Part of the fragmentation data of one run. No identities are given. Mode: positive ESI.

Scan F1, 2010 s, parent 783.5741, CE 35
Tall (>33%)	709.012	521.467	503.298	502.398
Medium (8-33%)	765.377	760.464	724.287	723.306	721.404
Short (<8%)	520.304

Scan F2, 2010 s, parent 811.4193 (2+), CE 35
Tall (>33%)	737.460	736.785	680.238
Medium (8-33%)	1222.502	1165.534	793.610	788.506	722.957	681.064	666.197

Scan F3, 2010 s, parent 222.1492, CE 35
Tall (>33%)	152.179
Medium (8-33%)	137.137
Short (<8%)	205.096	204.129	186.828	181.078	159.048

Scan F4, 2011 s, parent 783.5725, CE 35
Tall (>33%)	521.201	520.334	503.364	502.307
Medium (8-33%)	753.579	599.534	558.491	443.760
Short (<8%)	703.255	541.352

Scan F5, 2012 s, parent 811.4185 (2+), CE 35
Tall (>33%)	736.966	680.356
Medium (8-33%)	1165.494	793.536	788.466	736.341	722.803	666.290
Short (<8%)	1164.465	1066.515

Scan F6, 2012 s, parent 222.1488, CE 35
Tall (>33%)	152.047
Medium (8-33%)	204.107	137.066
Short (<8%)	195.017	194.093	187.956	186.853	181.024	175.903	159.085

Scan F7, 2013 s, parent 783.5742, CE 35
Tall (>33%)	520.332	503.482	502.346
Medium (8-33%)	600.303	521.432
Short (<8%)	671.292	598.730	511.261	307.894

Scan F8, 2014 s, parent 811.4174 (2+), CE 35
Tall (>33%)	736.924	680.239
Medium (8-33%)	1165.569	793.636	788.512	722.839	680.968	666.189
Short (<8%)	1164.521	728.131

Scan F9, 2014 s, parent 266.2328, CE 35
Tall (>33%)	249.131	237.922	202.076
Medium (8-33%)	167.112	166.161
Short (<8%)	248.302	223.156	203.150	173.981	138.011

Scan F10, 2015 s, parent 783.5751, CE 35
Tall (>33%)	751.666	521.366	520.228	503.512	502.437
Medium (8-33%)	723.672	642.436	636.778	633.321	516.453

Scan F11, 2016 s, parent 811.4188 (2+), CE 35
Tall (>33%)	736.749	680.225
Medium (8-33%)	1165.530	1164.538	1066.454	788.530	737.475	722.736	681.008	666.197

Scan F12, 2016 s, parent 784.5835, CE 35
Tall (>33%)	746.114	560.181	522.346	520.519	504.889	503.532	502.519
Medium (8-33%)	767.078	766.369	643.748

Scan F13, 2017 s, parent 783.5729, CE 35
Tall (>33%)	521.335	520.277	503.518	502.334
Medium (8-33%)	760.715	751.222	693.569	600.415	501.397	443.990

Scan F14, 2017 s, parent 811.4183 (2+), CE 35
Tall (>33%)	736.830	680.277
Medium (8-33%)	1222.606	1165.536	1066.481	788.538	737.544	722.985	681.010	666.191

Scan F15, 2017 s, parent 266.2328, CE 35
Tall (>33%)	249.159	238.065	202.006
Medium (8-33%)	173.985	166.030
Short (<8%)	238.983	203.130	195.166	167.137	138.056

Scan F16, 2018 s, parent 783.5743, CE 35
Tall (>33%)	521.259	520.398	503.343	502.364
Medium (8-33%)	765.333	761.399	724.427	708.980	598.225	522.832

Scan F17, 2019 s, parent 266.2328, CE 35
Tall (>33%)	249.025	238.032
Medium (8-33%)	202.006
Short (<8%)	223.080	174.089	166.999	166.106

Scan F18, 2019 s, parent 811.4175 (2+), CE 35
Tall (>33%)	736.760	680.357
Medium (8-33%)	1222.507	1165.473	793.721	788.463	737.467	722.746	666.216
Short (<8%)	1164.465

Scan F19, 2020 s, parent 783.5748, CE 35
Tall (>33%)	503.447	502.239
Medium (8-33%)	598.216	576.632	521.447	520.391	483.220	439.015
Short (<8%)	737.638	685.209

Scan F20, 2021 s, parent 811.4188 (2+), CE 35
Tall (>33%)	737.469	736.810	680.507
Medium (8-33%)	1222.497	1165.603	788.538	723.023	679.871	666.398
Short (<8%)	1164.583

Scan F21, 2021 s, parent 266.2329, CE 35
Tall (>33%)	249.073	237.983	202.018
Short (<8%)	230.149	223.114	194.962	174.088	167.074	165.994	138.093

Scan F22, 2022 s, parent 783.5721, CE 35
Tall (>33%)	521.370	520.300	502.491
Medium (8-33%)	752.092	750.892	724.398	600.202	578.807	575.500	503.211

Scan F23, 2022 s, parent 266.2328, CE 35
Tall (>33%)	249.072	237.920
Medium (8-33%)	201.932
Short (<8%)	257.835	257.069	174.037	167.106	166.140

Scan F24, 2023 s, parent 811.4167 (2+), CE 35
Tall (>33%)	736.899	680.244
Medium (8-33%)	1165.519	788.302	723.014	680.982	666.405
Short (<8%)	1164.537	1066.439	793.640

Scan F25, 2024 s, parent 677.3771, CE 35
Tall (>33%)	668.643	659.139	627.754	626.222	554.198	465.346	451.410	367.339
Medium (8-33%)	609.461	603.317

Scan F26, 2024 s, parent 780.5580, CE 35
Tall (>33%)	721.315	697.714	554.591	553.957	520.365	518.469	500.184
Medium (8-33%)	763.152	641.388	597.546

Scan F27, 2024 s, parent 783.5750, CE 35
Tall (>33%)	521.370	520.407	503.406	502.410
Medium (8-33%)	765.087	701.281	644.946	600.566	574.626	465.550

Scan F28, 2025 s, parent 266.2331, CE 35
Tall (>33%)	249.043	237.967	202.074
Short (<8%)	249.793	223.134	203.035	174.030	167.125	166.122

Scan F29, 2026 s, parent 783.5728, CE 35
Tall (>33%)	750.898	747.039	553.899	521.189	503.469	502.400
Medium (8-33%)	723.406	671.284	609.599	520.134

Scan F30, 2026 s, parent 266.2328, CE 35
Tall (>33%)	249.212	237.972	202.028
Short (<8%)	257.847	257.132	223.014	174.112	167.137	166.091	138.131

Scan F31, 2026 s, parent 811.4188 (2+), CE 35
Tall (>33%)	736.747	680.239
Medium (8-33%)	1222.496	1165.545	1066.527	788.529	737.550	722.797	680.987	666.201

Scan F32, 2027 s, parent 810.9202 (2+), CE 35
Tall (>33%)	736.521	680.107
Medium (8-33%)	1221.511	1164.539	793.665	788.554	787.796	737.448	722.641	666.026

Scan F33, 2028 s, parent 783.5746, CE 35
Tall (>33%)	600.539	559.602	554.388	520.916	520.098	503.443	502.386
Medium (8-33%)	478.465	456.270	407.372

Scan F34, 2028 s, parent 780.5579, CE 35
Tall (>33%)	721.407	554.361	518.410	502.302	500.480
Medium (8-33%)	708.768	697.349	597.575	520.150	454.492

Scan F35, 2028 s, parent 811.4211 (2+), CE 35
Tall (>33%)	736.760	680.408
Medium (8-33%)	1165.568	1164.612	1066.516	788.296	737.486	722.745	666.202
Short (<8%)	1166.527

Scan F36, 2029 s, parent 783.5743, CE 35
Tall (>33%)	521.342	520.351	503.398	502.437
Medium (8-33%)	766.671	742.971	742.150	631.281	557.636	500.427

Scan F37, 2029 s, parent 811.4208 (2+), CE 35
Tall (>33%)	736.903	680.361
Medium (8-33%)	1165.451	788.352	722.722	666.445
Short (<8%)	1166.454	1164.452	793.693	737.926

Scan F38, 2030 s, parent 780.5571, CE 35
Tall (>33%)	762.387	721.429	554.764	520.067	518.305	502.351	500.131
Medium (8-33%)	697.542	500.768	465.512

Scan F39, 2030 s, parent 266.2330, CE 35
Tall (>33%)	249.121	237.956	202.088
Medium (8-33%)	167.094	166.114
Short (<8%)	223.159	203.023	194.896	175.222	174.181

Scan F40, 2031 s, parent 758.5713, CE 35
Tall (>33%)	596.388	581.814	502.298	496.314
Medium (8-33%)	742.519	622.589	617.636	575.281	573.477	478.400

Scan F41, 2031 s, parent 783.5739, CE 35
Tall (>33%)	707.423	602.161	601.048	521.385	502.826
Medium (8-33%)	773.906	765.488	671.344	599.239	444.332

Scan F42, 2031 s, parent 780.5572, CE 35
Tall (>33%)	762.859	761.158	500.330
Medium (8-33%)	721.259	697.462	666.639	597.604	582.542	572.344	502.434

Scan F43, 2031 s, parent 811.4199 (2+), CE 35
Tall (>33%)	736.805	680.385
Medium (8-33%)	1165.514	788.250	737.500	723.021	666.318
Short (<8%)	1222.575	1164.504	789.010

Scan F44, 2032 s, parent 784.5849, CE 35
Tall (>33%)	671.297	644.032	522.541	520.256	504.473	503.481	502.467	415.333
Medium (8-33%)	631.727	575.312

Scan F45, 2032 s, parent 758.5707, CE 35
Tall (>33%)	617.311	502.432	496.469	478.381
Medium (8-33%)	608.193	575.520
Short (<8%)	703.129	520.368

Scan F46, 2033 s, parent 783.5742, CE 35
Tall (>33%)	521.348	502.490
Medium (8-33%)	727.643	671.652	615.340	520.467	503.389	442.113
Short (<8%)	735.922	680.745

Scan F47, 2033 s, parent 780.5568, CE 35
Tall (>33%)	721.311	597.583	554.267	520.472	502.476	500.492	453.283
Medium (8-33%)	763.366	697.293	618.395

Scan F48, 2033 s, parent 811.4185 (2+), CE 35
Tall (>33%)	737.485	736.795	680.185
Medium (8-33%)	1165.558	1164.624	793.574	788.512	722.796	680.953	666.219

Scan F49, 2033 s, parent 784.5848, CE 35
Tall (>33%)	743.403	661.474	594.439	522.226	504.431	503.671	502.332
Medium (8-33%)	553.287	520.399	456.382

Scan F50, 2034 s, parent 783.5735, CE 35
Tall (>33%)	521.352	520.199	503.367	502.301
Medium (8-33%)	747.280	642.559	603.320	600.423	558.568	346.117

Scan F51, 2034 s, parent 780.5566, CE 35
Tall (>33%)	741.885	721.540	665.335	548.041	520.056
Medium (8-33%)	597.531	543.947	502.358	500.399	363.237

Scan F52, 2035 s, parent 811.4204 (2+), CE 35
Tall (>33%)	736.952	680.208
Medium (8-33%)	1165.474	793.647	788.282	722.911	680.944
Short (<8%)	1164.457	789.070	666.204

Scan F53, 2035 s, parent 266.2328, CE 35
Tall (>33%)	249.105	238.035	202.019
Medium (8-33%)	166.060
Short (<8%)	257.814	257.212	222.972	174.098	167.152

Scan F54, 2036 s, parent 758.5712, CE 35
Tall (>33%)	502.485	496.329	478.497
Medium (8-33%)	740.184	739.497	696.924	660.349	611.209	600.254	522.407

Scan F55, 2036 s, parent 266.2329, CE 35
Tall (>33%)	249.021	238.005	202.024
Short (<8%)	222.834	203.199	195.088	175.222	173.947	167.056	166.151

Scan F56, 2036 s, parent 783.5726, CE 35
Tall (>33%)	521.345	520.366	503.505	502.561
Medium (8-33%)	739.525	709.584	642.436	637.323	443.095	317.138

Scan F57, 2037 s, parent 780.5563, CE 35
Tall (>33%)	721.356	518.276	502.526	500.305
Medium (8-33%)	723.762	687.538	597.517	575.446	551.441	453.148

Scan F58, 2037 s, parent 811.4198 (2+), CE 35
Tall (>33%)	736.915	680.261
Medium (8-33%)	1165.495	788.293	722.941	680.987	666.402
Short (<8%)	1222.533	1164.500	793.650

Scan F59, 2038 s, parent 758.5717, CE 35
Tall (>33%)	502.498	496.518
Medium (8-33%)	741.479	725.831	614.096	595.769	575.155	560.198	520.047	421.813

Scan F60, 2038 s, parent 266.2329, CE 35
Tall (>33%)	249.031
Medium (8-33%)	237.943	202.095
Short (<8%)	222.841	165.989

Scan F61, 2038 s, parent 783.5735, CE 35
Tall (>33%)	719.785	687.154	503.333	502.315
Medium (8-33%)	760.267	702.066	600.925	521.377	520.093
Short (<8%)	599.499

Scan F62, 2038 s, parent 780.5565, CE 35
Tall (>33%)	721.368	520.270	500.442
Medium (8-33%)	762.702	697.471	682.540	597.439	556.390	518.291	502.540

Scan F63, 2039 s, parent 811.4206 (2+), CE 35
Tall (>33%)	737.179	680.244
Medium (8-33%)	1165.562	1164.675	788.560	736.461	722.856	680.967	666.408
Short (<8%)	794.108

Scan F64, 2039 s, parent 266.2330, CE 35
Tall (>33%)	249.208	237.933	202.061
Medium (8-33%)	166.028
Short (<8%)	257.740	175.134	174.123	167.021

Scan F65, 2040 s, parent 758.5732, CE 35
Tall (>33%)	502.318
Medium (8-33%)	735.841	575.263	520.464	496.416	478.496	428.940	276.175
Short (<8%)	602.136	573.643

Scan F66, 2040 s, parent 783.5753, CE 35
Tall (>33%)	521.293	520.440	503.463	502.349	472.458
Medium (8-33%)	723.408	703.713	600.189	487.485	330.956

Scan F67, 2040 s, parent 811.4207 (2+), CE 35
Tall (>33%)	736.899	680.380
Medium (8-33%)	1165.507	788.507	723.051	666.550
Short (<8%)	1222.543	1164.437	1066.521	794.129

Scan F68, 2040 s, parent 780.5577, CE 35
Tall (>33%)	721.509	597.531	520.426	502.431	500.435
Medium (8-33%)	697.355	571.758	553.348	518.263	454.125

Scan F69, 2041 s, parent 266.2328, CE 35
Tall (>33%)	249.096	238.077	202.075
Medium (8-33%)	257.943	238.995	166.095
Short (<8%)	257.244	203.130	174.027	168.219

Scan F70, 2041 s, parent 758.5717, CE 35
Tall (>33%)	609.323	502.414	496.154	478.476
Medium (8-33%)	741.788	702.158	668.308	618.336	573.735	414.173

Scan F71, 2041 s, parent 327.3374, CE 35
Tall (>33%)	310.362

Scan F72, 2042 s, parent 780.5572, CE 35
Tall (>33%)	721.204	697.213	520.271	518.463	502.446
Medium (8-33%)	762.528	690.053	669.619	553.672	500.313

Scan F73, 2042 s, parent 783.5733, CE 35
Tall (>33%)	520.282	503.371	502.351
Medium (8-33%)	737.538	615.498	611.250	521.179	484.368	472.266	443.514

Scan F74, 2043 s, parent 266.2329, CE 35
Tall (>33%)	249.160	237.982	202.009
Medium (8-33%)	166.121
Short (<8%)	257.882	239.192	221.890	210.033	167.050	138.157

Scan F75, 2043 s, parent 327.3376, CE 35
Tall (>33%)	310.316

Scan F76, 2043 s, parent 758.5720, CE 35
Tall (>33%)	520.049	502.344	496.560	478.468
Medium (8-33%)	711.952	595.905	575.465	503.225	500.450	448.383

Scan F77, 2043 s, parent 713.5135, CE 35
Tall (>33%)	327.301
Medium (8-33%)	310.373

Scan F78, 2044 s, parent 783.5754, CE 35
Tall (>33%)	521.367	520.398	502.296
Medium (8-33%)	765.422	655.801	595.877	503.347	500.838
Short (<8%)	642.304	446.456

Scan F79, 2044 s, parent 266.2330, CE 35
Tall (>33%)	238.072	202.087
Medium (8-33%)	248.924
Short (<8%)	257.817	239.148	222.932	220.118	203.000	167.170	166.081

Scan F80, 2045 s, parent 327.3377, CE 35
Tall (>33%)	310.353

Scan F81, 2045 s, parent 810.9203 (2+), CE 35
Tall (>33%)	737.089	736.279	680.435	679.788
Medium (8-33%)	1221.506	1165.543	1164.574	788.107	722.934	666.028

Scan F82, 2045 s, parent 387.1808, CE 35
Tall (>33%)	281.161	265.126	263.098	127.028	119.149
Medium (8-33%)	369.304	245.073	233.062	145.103	137.061

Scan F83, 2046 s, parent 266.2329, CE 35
Tall (>33%)	249.024	238.095	202.047
Medium (8-33%)	166.023
Short (<8%)	222.985	220.258	206.213	173.997	167.215

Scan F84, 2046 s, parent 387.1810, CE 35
Tall (>33%)	281.098	263.042	127.102	119.143
Medium (8-33%)	369.117	265.112	245.153	233.115	145.111
Short (<8%)	137.089

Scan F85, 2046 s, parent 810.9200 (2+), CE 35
Tall (>33%)	736.556	679.769
Medium (8-33%)	1165.478	1164.451	793.542	788.089	722.392	680.476	665.792
Short (<8%)	723.077

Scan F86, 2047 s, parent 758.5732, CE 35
Tall (>33%)	502.339	496.259	478.433
Medium (8-33%)	714.607	659.032	634.335	575.589	573.622	448.990
Short (<8%)	617.214

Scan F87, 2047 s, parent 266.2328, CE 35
Tall (>33%)	249.034
Medium (8-33%)	237.992	202.056
Short (<8%)	258.014	220.010	194.950	167.155	166.101

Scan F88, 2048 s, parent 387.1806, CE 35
Tall (>33%)	281.119	265.103	263.102	127.153	119.066
Medium (8-33%)	369.158	245.106	233.060	145.098	137.035

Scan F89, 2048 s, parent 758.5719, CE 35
Tall (>33%)	502.562	496.328	478.412
Medium (8-33%)	638.163	617.693	575.236
Short (<8%)	740.537	573.672	560.192	523.882

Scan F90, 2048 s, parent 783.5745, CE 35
Tall (>33%)	649.945	521.168	520.220	515.389	502.323
Medium (8-33%)	723.414	559.018	503.372	426.321	396.983

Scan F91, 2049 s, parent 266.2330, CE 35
Tall (>33%)	238.057	202.095
Medium (8-33%)	249.169	167.154	166.038
Short (<8%)	250.861	239.003	222.900	174.188	119.123

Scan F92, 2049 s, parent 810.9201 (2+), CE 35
Tall (>33%)	736.937	736.278	680.471	679.776
Medium (8-33%)	1221.578	1165.511	1164.574	788.022	722.308	666.105

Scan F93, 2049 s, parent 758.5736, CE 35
Tall (>33%)	662.672	519.918	502.334	496.452	478.443
Medium (8-33%)	740.647	697.544	617.663

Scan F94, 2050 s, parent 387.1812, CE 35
Tall (>33%)	281.132	265.190	263.007	233.112	127.088	119.094
Medium (8-33%)	369.253	245.112	203.230	145.067

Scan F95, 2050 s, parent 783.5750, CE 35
Tall (>33%)	774.323	765.488	624.482	521.282	520.301	503.496	502.285
Medium (8-33%)	714.484	642.304	258.178

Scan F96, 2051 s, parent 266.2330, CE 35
Tall (>33%)	238.033	202.067
Medium (8-33%)	248.953	166.157
Short (<8%)	257.853	238.905	203.091	195.139	174.124	167.168

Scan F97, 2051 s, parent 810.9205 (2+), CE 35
Tall (>33%)	737.068	736.259	680.028
Medium (8-33%)	1221.503	1165.555	1164.497	793.163	788.122	666.551	665.781

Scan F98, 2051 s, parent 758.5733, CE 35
Tall (>33%)	573.164	502.559	496.460	477.953
Medium (8-33%)	726.183	596.589	446.340	422.501	419.307	372.005

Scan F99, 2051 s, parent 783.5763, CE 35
Tall (>33%)	734.388	521.375	520.390	503.569	502.294
Medium (8-33%)	639.210	631.954	603.449	599.979	421.117

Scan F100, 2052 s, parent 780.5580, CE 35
Tall (>33%)	721.319	502.595	500.416
Medium (8-33%)	717.349	697.512	692.335	520.073	518.367	449.097	277.186

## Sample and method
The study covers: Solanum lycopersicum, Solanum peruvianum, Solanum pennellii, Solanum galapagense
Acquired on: LTQ-FT (Thermo Fisher Scientific)
Run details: cultivar: LA1408; tissue: fruit; organism: Solanum galapagense
Project: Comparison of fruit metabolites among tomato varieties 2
